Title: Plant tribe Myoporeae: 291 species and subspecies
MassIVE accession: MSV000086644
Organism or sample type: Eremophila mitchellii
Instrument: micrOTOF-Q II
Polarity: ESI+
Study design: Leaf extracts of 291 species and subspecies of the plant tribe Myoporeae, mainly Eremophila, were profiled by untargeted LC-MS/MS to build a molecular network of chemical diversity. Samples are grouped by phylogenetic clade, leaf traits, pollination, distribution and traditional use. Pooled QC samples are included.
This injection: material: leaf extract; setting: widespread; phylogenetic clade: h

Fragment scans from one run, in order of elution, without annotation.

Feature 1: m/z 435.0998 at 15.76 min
mz,intensity
421.093,2
420.083,10
106.035,4
105.034,100
77.040,4

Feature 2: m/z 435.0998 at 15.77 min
mz,intensity
421.094,2
420.095,9
419.087,4
106.036,8
105.034,100
77.037,7

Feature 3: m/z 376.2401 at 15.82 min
mz,intensity
302.202,4
300.198,4
299.196,10
284.154,4
282.195,25
281.190,100
239.151,4
227.148,4
225.127,6
199.108,4

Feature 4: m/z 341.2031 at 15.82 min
mz,intensity
299.201,6
283.201,3
282.196,21
281.191,100
239.141,11
238.139,6
226.127,2
225.131,3
197.094,3

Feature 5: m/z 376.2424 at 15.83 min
mz,intensity
300.201,3
299.197,12
282.196,24
281.190,100
245.189,3
239.141,8
238.143,5
225.130,5
213.129,5
211.118,4

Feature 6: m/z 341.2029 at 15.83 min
mz,intensity
300.203,2
299.200,7
282.193,18
281.190,100
239.139,11
238.132,5
226.137,2
225.127,5
211.110,2

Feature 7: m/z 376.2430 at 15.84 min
mz,intensity
341.205,4
300.210,3
299.203,12
282.193,23
281.189,100
239.139,14
238.140,5
227.141,5
225.139,5
213.133,3

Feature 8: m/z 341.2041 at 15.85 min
mz,intensity
300.199,2
299.200,6
282.196,18
281.191,100
239.142,12
238.136,4
225.129,5
211.114,3

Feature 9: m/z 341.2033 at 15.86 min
mz,intensity
341.205,4
300.205,3
299.201,11
282.194,21
281.191,100
240.145,3
239.143,13
238.139,5
225.132,5
211.115,2

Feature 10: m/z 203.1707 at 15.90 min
mz,intensity
147.118,53
133.100,35
119.087,35
107.085,15
105.070,100
95.084,24
91.055,44
81.070,35
79.054,17
67.053,19

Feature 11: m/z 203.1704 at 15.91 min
mz,intensity
147.118,57
133.103,29
119.086,60
107.085,18
105.070,100
95.084,27
93.070,28
91.054,45
81.069,27
67.054,18

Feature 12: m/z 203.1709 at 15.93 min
mz,intensity
147.117,58
133.102,35
119.085,53
107.086,17
105.070,100
95.086,24
93.070,20
91.054,41
81.071,23
67.054,16

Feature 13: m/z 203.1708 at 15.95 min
mz,intensity
147.117,59
133.102,37
119.086,52
105.070,100
95.085,26
93.069,19
91.054,41
81.070,24
79.054,16
67.054,16

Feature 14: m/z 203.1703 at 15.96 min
mz,intensity
147.117,56
133.101,44
119.086,60
109.101,20
105.070,100
95.086,27
93.069,17
91.054,47
81.070,26
67.054,18

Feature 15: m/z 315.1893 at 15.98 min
mz,intensity
299.195,20
260.144,26
259.134,100
241.122,43
217.086,19
215.140,27
213.128,13
203.072,21
173.095,26
109.100,40

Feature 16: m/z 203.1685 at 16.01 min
mz,intensity
147.116,66
133.101,43
119.085,51
109.101,17
107.085,22
105.070,100
95.086,19
93.070,21
91.055,42
81.069,22

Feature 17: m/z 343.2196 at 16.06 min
mz,intensity
283.205,33
227.144,100
215.145,19
213.129,19
201.131,23
185.096,29
175.112,72
173.097,25
171.079,20
161.095,43

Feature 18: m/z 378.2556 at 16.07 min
mz,intensity
283.206,71
227.145,97
215.146,34
213.128,27
201.125,26
177.092,100
175.110,34
173.098,23
161.095,30
147.080,25

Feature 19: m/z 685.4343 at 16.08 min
mz,intensity
627.433,12
626.427,68
625.420,100
566.412,23
565.402,81
501.289,11
442.274,11
441.284,12
297.217,10
227.140,12

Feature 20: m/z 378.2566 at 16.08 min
mz,intensity
283.205,67
227.143,64
215.144,31
213.129,20
201.129,17
177.092,100
175.111,33
173.096,18
161.095,29
159.078,19

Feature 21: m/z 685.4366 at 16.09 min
mz,intensity
627.491,6
627.428,10
626.429,48
625.423,100
566.411,18
565.399,50
501.293,12
441.275,15
297.225,6
227.147,7

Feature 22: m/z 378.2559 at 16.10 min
mz,intensity
283.205,70
227.143,68
215.143,32
213.128,24
201.127,23
177.091,100
175.112,41
173.099,21
161.095,26
147.079,24

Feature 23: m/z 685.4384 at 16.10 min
mz,intensity
627.442,8
626.422,55
625.422,100
567.399,6
566.409,18
565.407,50
502.299,5
501.309,8
441.278,10
227.139,5

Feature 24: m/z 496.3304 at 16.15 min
mz,intensity
478.313,4
313.267,4
186.081,3
185.086,4
184.075,100
125.000,4
105.108,7
104.107,64
86.095,9

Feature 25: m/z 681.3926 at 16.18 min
mz,intensity
350.204,8
349.200,51
333.201,7
332.195,31
331.192,100
315.201,9
313.178,25
275.128,10
257.116,5
189.049,7

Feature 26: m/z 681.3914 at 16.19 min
mz,intensity
350.207,7
349.201,42
333.205,3
332.195,20
331.191,100
315.185,3
314.181,4
313.181,18
275.121,3
257.115,4

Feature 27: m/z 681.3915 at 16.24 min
mz,intensity
350.200,10
349.199,39
333.196,5
332.193,21
331.190,100
314.185,4
313.181,22
275.123,7
257.117,5
203.069,4

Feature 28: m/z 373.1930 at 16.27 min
mz,intensity
314.173,8
313.238,13
313.182,46
243.095,10
229.080,8
215.120,8
205.089,31
203.074,10
110.107,15
109.101,100

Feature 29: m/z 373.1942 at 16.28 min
mz,intensity
314.178,7
313.182,32
243.101,7
239.114,5
229.089,6
206.091,5
205.086,30
110.102,8
109.101,100
81.072,5

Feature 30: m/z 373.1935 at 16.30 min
mz,intensity
314.183,8
313.179,25
243.104,5
229.089,6
205.085,26
159.078,5
110.104,8
109.101,100
81.070,5
67.054,8

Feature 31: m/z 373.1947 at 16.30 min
mz,intensity
314.182,10
313.179,32
229.087,8
206.090,5
205.084,37
159.081,5
110.104,11
109.101,100
81.069,4
67.055,8

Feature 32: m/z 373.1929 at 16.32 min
mz,intensity
314.185,7
313.180,24
243.098,4
229.089,6
206.088,5
205.085,22
203.071,3
110.104,8
109.102,100
67.054,9

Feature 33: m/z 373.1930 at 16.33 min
mz,intensity
314.179,6
313.180,24
229.089,6
206.091,3
205.086,26
203.066,3
110.104,9
109.101,100
81.071,3
67.055,7

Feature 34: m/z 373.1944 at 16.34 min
mz,intensity
314.184,10
313.180,26
243.100,4
229.087,10
206.092,4
205.086,29
110.107,9
109.102,100
81.069,5
67.054,11

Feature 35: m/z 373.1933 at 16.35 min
mz,intensity
314.188,7
313.179,25
229.086,6
206.085,4
205.088,27
187.083,4
110.106,8
109.102,100
81.068,4
67.055,10

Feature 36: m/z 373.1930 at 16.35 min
mz,intensity
314.186,7
313.181,35
257.119,5
229.088,7
217.084,5
205.086,26
187.071,5
110.106,8
109.101,100
67.054,7

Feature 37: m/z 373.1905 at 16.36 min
mz,intensity
314.187,14
313.180,20
229.082,9
215.103,3
205.087,33
187.075,6
110.105,11
109.101,100
81.072,6
67.054,7

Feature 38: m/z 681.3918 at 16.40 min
mz,intensity
350.205,16
349.203,41
332.192,24
331.192,100
315.200,6
314.191,5
313.177,26
257.113,7
203.068,6
191.068,8

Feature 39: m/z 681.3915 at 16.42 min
mz,intensity
350.202,11
349.204,42
333.199,6
332.195,20
331.190,100
314.183,5
313.179,22
275.132,6
257.116,6
191.071,5

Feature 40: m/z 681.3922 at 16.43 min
mz,intensity
350.201,12
349.202,43
333.197,4
332.193,19
331.189,100
315.204,3
314.181,5
313.182,21
275.127,3
257.119,5

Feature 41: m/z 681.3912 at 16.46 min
mz,intensity
350.208,8
349.201,42
332.193,21
331.191,100
314.186,4
313.179,16
311.171,3
275.126,4
269.196,2
203.075,3

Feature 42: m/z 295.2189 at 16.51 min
mz,intensity
151.112,56
133.100,36
107.086,45
95.050,73
93.070,43
83.049,30
81.070,66
81.033,100
79.054,37
67.054,50

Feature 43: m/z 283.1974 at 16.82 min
mz,intensity
242.160,26
241.147,69
240.149,67
228.159,43
227.140,100
225.130,41
201.126,27
199.119,42
185.095,81
171.079,84

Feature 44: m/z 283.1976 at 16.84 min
mz,intensity
242.173,30
241.159,100
240.148,61
239.147,18
228.152,28
227.147,85
199.114,52
186.100,20
185.096,49
171.079,24

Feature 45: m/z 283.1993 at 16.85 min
mz,intensity
242.159,23
241.157,72
240.154,70
228.154,24
227.196,24
227.146,100
213.128,24
199.110,50
185.096,68
69.075,23

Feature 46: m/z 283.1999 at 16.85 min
mz,intensity
254.168,16
241.156,71
240.146,41
228.154,24
227.143,100
213.125,32
199.108,26
186.130,17
185.099,20
171.078,17

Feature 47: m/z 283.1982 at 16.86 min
mz,intensity
241.156,100
240.156,31
239.136,18
227.143,80
213.125,22
201.094,19
199.109,27
189.096,24
185.097,40
171.077,42

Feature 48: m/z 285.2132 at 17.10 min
mz,intensity
230.160,28
229.158,100
215.145,22
187.112,34
175.112,89
173.096,77
161.097,33
159.080,22
147.078,20
135.081,34

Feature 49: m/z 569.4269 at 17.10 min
mz,intensity
457.302,22
299.237,23
297.221,31
285.223,26
283.201,28
244.170,20
243.179,24
229.159,100
215.145,42
175.110,40

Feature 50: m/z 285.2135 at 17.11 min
mz,intensity
230.161,19
229.159,100
215.144,19
187.112,36
175.112,97
173.095,85
161.095,52
159.080,19
135.079,21
69.069,18

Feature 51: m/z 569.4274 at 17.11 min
mz,intensity
569.433,100
457.303,12
299.240,9
283.203,12
243.178,12
230.159,11
229.160,40
215.145,17
189.128,8
175.114,18

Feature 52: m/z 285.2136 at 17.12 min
mz,intensity
229.159,100
215.145,21
187.115,34
175.112,72
173.097,63
161.096,43
159.082,17
135.080,28
109.104,17
69.069,18

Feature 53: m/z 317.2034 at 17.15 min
mz,intensity
219.103,27
206.092,13
205.087,100
191.072,46
187.075,48
177.055,11
161.096,83
147.082,30
133.065,11
109.100,11

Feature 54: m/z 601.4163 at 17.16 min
mz,intensity
601.424,44
583.413,51
471.290,25
449.270,19
286.222,40
285.221,97
229.158,100
205.084,27
175.112,26
173.093,36

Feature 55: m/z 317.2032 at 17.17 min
mz,intensity
219.103,17
206.092,10
205.086,100
191.072,42
187.077,37
177.055,12
162.100,13
161.097,88
147.080,36
133.067,19

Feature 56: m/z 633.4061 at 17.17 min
mz,intensity
318.216,12
317.210,46
300.202,5
299.202,13
271.207,4
229.161,4
219.102,19
206.088,18
205.087,100
191.072,19

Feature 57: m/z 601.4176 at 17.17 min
mz,intensity
601.424,45
583.427,35
489.299,28
449.267,24
286.222,34
285.220,100
229.160,81
175.110,25
173.095,32
161.096,25

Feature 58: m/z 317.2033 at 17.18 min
mz,intensity
219.103,22
205.086,100
191.070,46
187.075,48
177.055,16
173.060,12
162.098,15
161.096,85
147.081,31
133.064,17

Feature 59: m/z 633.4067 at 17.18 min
mz,intensity
318.214,10
317.211,44
300.203,4
299.201,16
271.204,3
229.158,4
219.101,19
206.089,13
205.086,100
191.071,18

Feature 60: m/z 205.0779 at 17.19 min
mz,intensity
187.075,100
161.096,63
159.082,37
146.074,73
133.065,58
131.086,47
128.062,64
107.050,78
105.070,47
91.055,49

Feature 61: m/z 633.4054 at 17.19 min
mz,intensity
318.214,10
317.211,45
300.203,3
299.200,18
271.205,3
229.158,4
219.102,16
206.089,12
205.086,100
191.071,17

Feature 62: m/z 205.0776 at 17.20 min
mz,intensity
187.076,100
161.097,59
159.081,48
146.073,46
133.064,51
132.058,38
128.062,54
107.050,92
105.070,54
91.055,72

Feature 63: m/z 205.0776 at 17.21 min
mz,intensity
187.076,100
161.095,45
159.082,37
146.072,77
133.066,58
132.055,42
128.063,37
107.050,52
105.070,67
91.054,58

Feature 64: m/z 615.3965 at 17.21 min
mz,intensity
598.393,16
597.451,25
597.395,35
300.202,29
299.200,100
271.203,33
257.194,14
229.163,52
215.144,11
189.091,8

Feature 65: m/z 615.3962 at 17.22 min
mz,intensity
598.383,16
597.388,23
300.206,16
299.202,100
271.203,24
257.194,9
243.138,22
230.166,10
229.159,53
215.139,13

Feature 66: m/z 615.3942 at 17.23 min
mz,intensity
598.391,11
597.394,24
300.204,21
299.203,100
271.204,31
258.191,9
257.191,22
243.138,13
229.160,30
215.141,11

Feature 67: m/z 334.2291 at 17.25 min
mz,intensity
219.133,11
219.100,24
206.087,23
205.086,100
191.071,43
187.072,12
162.099,12
161.097,30
147.083,13
133.066,8

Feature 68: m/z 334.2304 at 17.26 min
mz,intensity
219.104,16
206.086,16
205.086,100
191.069,30
187.073,19
177.059,6
175.114,5
162.100,6
161.096,34
147.080,8

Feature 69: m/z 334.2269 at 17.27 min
mz,intensity
219.105,16
206.091,10
205.087,100
191.068,34
187.075,22
177.054,8
173.063,7
161.096,28
147.079,7
133.074,5

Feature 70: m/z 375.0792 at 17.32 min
mz,intensity
375.083,37
302.184,6
293.195,4
213.123,5
106.087,4
106.033,9
105.084,5
105.034,100

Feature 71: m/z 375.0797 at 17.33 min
mz,intensity
375.083,42
342.116,6
297.045,4
106.034,10
105.033,100
77.038,12

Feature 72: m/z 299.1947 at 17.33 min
mz,intensity
282.182,34
281.192,100
257.147,29
243.139,33
239.145,40
227.142,18
225.126,75
199.116,19
187.109,19
105.068,17

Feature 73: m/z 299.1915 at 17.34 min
mz,intensity
282.191,46
281.190,100
257.151,20
243.134,21
239.145,40
227.152,20
225.129,32
215.140,24
199.108,24
159.082,24

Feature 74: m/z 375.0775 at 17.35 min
mz,intensity
375.083,22
293.194,4
171.082,4
106.035,10
105.033,100
77.040,9

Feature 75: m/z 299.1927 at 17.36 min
mz,intensity
282.190,35
281.191,100
257.154,19
244.139,21
243.171,18
243.141,18
225.131,29
211.120,22
187.110,23
161.097,17

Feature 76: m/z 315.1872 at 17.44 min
mz,intensity
219.100,22
207.101,18
205.086,100
191.071,81
187.074,46
177.059,17
161.096,52
147.085,22
133.067,20
109.101,92

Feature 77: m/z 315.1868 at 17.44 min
mz,intensity
219.100,25
205.086,82
191.069,49
187.074,39
177.055,24
161.097,100
159.081,24
147.079,35
109.102,96
67.055,21

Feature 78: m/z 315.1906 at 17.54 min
mz,intensity
219.100,10
207.101,9
205.086,24
191.068,13
187.073,12
161.097,22
147.082,10
110.103,13
109.102,100
67.055,28

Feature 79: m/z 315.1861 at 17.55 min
mz,intensity
245.115,6
231.100,7
207.103,10
205.087,15
187.078,6
161.096,18
147.082,7
110.104,8
109.102,100
67.055,24

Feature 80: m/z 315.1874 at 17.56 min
mz,intensity
231.100,6
207.102,14
205.086,14
187.074,6
161.099,9
147.078,7
110.104,8
109.102,100
69.069,7
67.054,19

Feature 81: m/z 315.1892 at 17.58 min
mz,intensity
231.100,5
207.103,11
205.085,7
189.092,9
161.095,6
110.107,7
109.101,100
81.070,9
69.068,7
67.054,20

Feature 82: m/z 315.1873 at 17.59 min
mz,intensity
315.192,15
245.117,9
231.105,6
207.102,18
205.088,5
189.092,7
161.097,9
110.104,8
109.101,100
67.054,25

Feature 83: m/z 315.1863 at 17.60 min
mz,intensity
245.118,8
231.099,6
207.103,20
205.084,7
189.093,8
161.095,10
110.103,13
109.101,100
81.069,8
67.054,21

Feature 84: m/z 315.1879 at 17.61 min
mz,intensity
245.118,8
231.098,7
207.101,21
205.090,8
189.088,9
161.095,8
110.104,10
109.101,100
81.070,4
67.053,22

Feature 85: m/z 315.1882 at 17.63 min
mz,intensity
259.128,5
245.117,8
231.103,7
207.104,13
189.094,7
161.095,7
110.106,9
109.102,100
81.071,7
67.054,21

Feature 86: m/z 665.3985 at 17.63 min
mz,intensity
648.401,33
647.394,100
629.391,16
349.204,30
333.214,28
331.191,53
315.193,48
313.184,26
299.203,18
297.186,26

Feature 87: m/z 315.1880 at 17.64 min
mz,intensity
245.118,11
231.104,9
207.102,15
205.089,8
189.089,9
161.097,7
110.105,10
109.101,100
81.069,9
67.053,23

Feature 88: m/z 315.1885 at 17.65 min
mz,intensity
245.116,8
231.099,13
207.102,17
205.085,3
189.090,8
159.079,4
110.104,8
109.102,100
81.069,8
67.054,18

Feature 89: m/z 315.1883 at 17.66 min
mz,intensity
315.192,5
245.118,4
231.101,6
207.102,16
189.089,5
161.098,6
110.104,10
109.101,100
81.069,7
67.054,17

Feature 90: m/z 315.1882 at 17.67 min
mz,intensity
245.118,6
231.104,3
207.104,15
189.093,5
187.074,3
161.097,4
110.105,7
109.101,100
81.069,5
67.055,17

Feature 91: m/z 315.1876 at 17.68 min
mz,intensity
259.127,2
245.116,3
231.102,7
207.102,16
189.088,7
161.095,4
110.105,9
109.102,100
81.070,8
67.055,19

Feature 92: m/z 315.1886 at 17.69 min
mz,intensity
245.117,4
231.103,5
208.104,2
207.101,15
189.093,6
161.095,4
110.105,9
109.101,100
81.069,6
67.054,16

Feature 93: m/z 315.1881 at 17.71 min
mz,intensity
231.103,4
208.106,2
207.101,14
189.090,5
161.096,2
110.105,7
109.101,100
81.069,7
67.055,16

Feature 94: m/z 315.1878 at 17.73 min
mz,intensity
231.101,4
208.105,2
207.102,15
189.092,5
161.097,2
110.105,8
109.101,100
81.070,6
67.054,18

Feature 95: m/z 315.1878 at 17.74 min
mz,intensity
231.101,4
207.102,13
189.091,6
110.104,8
109.101,100
81.070,6
67.054,15

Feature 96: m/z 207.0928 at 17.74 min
mz,intensity
189.091,100
178.061,18
174.066,98
161.096,100
146.068,19
143.086,50
137.059,16
133.101,23
128.062,24
105.071,30

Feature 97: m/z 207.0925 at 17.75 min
mz,intensity
189.091,95
178.061,20
174.069,100
161.096,81
160.053,22
146.071,20
143.087,62
133.101,25
128.063,34
105.070,41

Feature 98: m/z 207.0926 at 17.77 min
mz,intensity
189.092,100
178.062,13
174.068,95
171.078,16
161.095,68
160.053,12
146.072,15
143.086,40
133.101,18
128.060,29

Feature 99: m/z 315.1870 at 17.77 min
mz,intensity
231.102,5
207.102,14
189.091,5
161.096,2
110.104,8
109.101,100
81.069,7
67.054,15

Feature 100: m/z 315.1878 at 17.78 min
mz,intensity
231.101,4
208.106,2
207.102,13
189.091,5
161.095,2
110.104,7
109.101,100
81.070,6
67.054,16

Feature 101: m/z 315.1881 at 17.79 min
mz,intensity
231.102,4
207.102,16
189.091,6
110.105,8
109.101,100
81.070,7
67.054,15

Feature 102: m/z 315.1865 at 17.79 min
mz,intensity
231.100,5
207.102,13
189.091,5
161.097,2
110.104,8
109.101,100
81.069,7
67.054,17

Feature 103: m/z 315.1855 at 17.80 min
mz,intensity
231.102,5
207.102,14
189.091,5
161.096,2
110.106,7
109.101,100
81.070,7
67.054,15

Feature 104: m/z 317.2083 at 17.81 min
mz,intensity
232.104,2
231.104,5
208.106,4
207.102,11
189.090,5
161.096,2
110.105,18
109.101,100
81.070,5
67.054,18

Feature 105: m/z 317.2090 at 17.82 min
mz,intensity
245.119,2
231.102,5
208.106,3
207.101,14
189.089,6
110.105,18
109.101,100
81.070,6
68.057,2
67.054,19

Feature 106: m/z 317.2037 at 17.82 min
mz,intensity
315.198,3
231.100,4
208.108,5
207.101,14
189.091,7
161.094,3
110.104,16
109.101,100
81.070,6
67.054,18

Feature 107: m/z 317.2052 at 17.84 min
mz,intensity
315.194,3
231.102,6
208.105,4
207.101,17
189.091,6
161.096,5
110.104,20
109.101,100
81.069,7
67.053,18

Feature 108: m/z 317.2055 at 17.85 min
mz,intensity
231.102,5
208.108,4
207.102,16
189.093,7
161.095,4
110.104,13
109.101,100
81.069,8
69.069,3
67.054,15

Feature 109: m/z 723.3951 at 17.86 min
mz,intensity
373.198,11
332.189,14
331.190,68
314.184,22
313.180,100
303.192,23
297.185,8
257.113,13
205.084,16
191.067,9

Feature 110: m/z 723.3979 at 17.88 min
mz,intensity
373.202,24
332.200,15
331.188,64
315.197,12
314.180,14
313.177,100
303.200,26
257.116,19
205.082,20
191.069,13

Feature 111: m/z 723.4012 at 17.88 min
mz,intensity
373.201,21
332.188,23
331.188,73
315.195,11
314.177,23
313.181,100
303.193,21
258.112,12
257.116,21
191.071,21

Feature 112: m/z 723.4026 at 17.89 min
mz,intensity
332.198,20
331.191,79
314.181,20
313.180,100
304.200,11
303.198,16
257.119,13
205.089,22
191.068,18
109.102,19

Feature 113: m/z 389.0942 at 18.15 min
mz,intensity
311.168,4
106.036,14
105.034,100
77.038,8

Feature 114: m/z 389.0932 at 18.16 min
mz,intensity
106.035,6
105.033,100
53.044,4

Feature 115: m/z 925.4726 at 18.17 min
mz,intensity
316.203,21
315.198,100
259.130,11
245.128,6
231.098,4
219.104,7
205.085,12
203.070,9
191.073,52
123.115,7

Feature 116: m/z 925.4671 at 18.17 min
mz,intensity
316.197,23
315.196,100
297.186,6
259.132,10
245.119,9
231.104,7
219.105,8
205.093,8
192.074,6
191.071,48

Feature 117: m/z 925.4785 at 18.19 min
mz,intensity
316.197,22
315.196,100
259.131,10
245.114,7
219.103,15
217.081,6
205.086,23
203.072,9
191.071,73
123.115,5

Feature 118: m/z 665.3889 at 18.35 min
mz,intensity
648.398,51
647.391,100
630.410,19
629.411,15
349.199,35
331.190,72
315.197,23
313.179,31
299.201,21
275.128,15
